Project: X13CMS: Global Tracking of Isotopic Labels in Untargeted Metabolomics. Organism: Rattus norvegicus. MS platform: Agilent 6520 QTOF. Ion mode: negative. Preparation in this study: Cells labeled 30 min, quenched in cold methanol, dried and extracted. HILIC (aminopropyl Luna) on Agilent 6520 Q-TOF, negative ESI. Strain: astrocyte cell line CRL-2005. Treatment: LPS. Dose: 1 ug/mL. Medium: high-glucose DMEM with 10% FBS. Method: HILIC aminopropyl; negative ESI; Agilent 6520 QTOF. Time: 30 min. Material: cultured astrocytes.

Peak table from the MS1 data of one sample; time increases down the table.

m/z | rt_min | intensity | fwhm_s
492.987 | 15.29 | 7.0e3 | 184
360.063 | 15.29 | 6.1e3 | 20
606.069 | 15.29 | 4.5e3 | 29
458.072 | 15.29 | 3.3e3 | 27
967.981 | 15.29 | 3.3e3 | 8
831.953 | 15.29 | 2.9e3 | 11
758.973 | 15.29 | 2.4e3 | 6
524.067 | 15.31 | 5.2e3 | 24
913.947 | 15.31 | 3.4e3 | 6
376.071 | 15.31 | 2.8e3 | 9
761.969 | 15.31 | 2.6e3 | 8
749.953 | 15.31 | 2.5e3 | 5
801.980 | 15.32 | 2.9e3 | 5
365.263 | 15.32 | 2.5e3 | 28
701.018 | 15.34 | 8.1e3 | 64
130.084 | 15.34 | 6.5e3 | 29
504.981 | 15.34 | 4.9e3 | 80
262.066 | 15.34 | 2.9e3 | 9
1036.963 | 15.34 | 2.7e3 | 12
865.016 | 15.34 | 2.6e3 | 15
1118.958 | 15.34 | 2.4e3 | 10
995.967 | 15.35 | 2.7e3 | 29
1306.969 | 15.35 | 2.5e3 | 6
619.016 | 15.37 | 8.4e3 | 60
526.065 | 15.37 | 3.0e3 | 36
215.078 | 15.37 | 2.7e3 | 9
688.072 | 15.38 | 4.8e3 | 29
839.001 | 15.38 | 3.1e3 | 8
1399.981 | 15.38 | 2.4e3 | 4
704.064 | 15.40 | 3.5e3 | 79
781.024 | 15.40 | 3.0e3 | 69
802.969 | 15.40 | 2.8e3 | 10
760.971 | 15.40 | 2.4e3 | 10
821.997 | 15.42 | 4.0e3 | 144
963.023 | 15.42 | 3.1e3 | 4
1160.968 | 15.42 | 2.6e3 | 39
617.024 | 15.42 | 2.5e3 | 27
1052.975 | 15.42 | 2.5e3 | 8
1008.976 | 15.43 | 2.5e3 | 11
1312.985 | 15.43 | 2.5e3 | 7
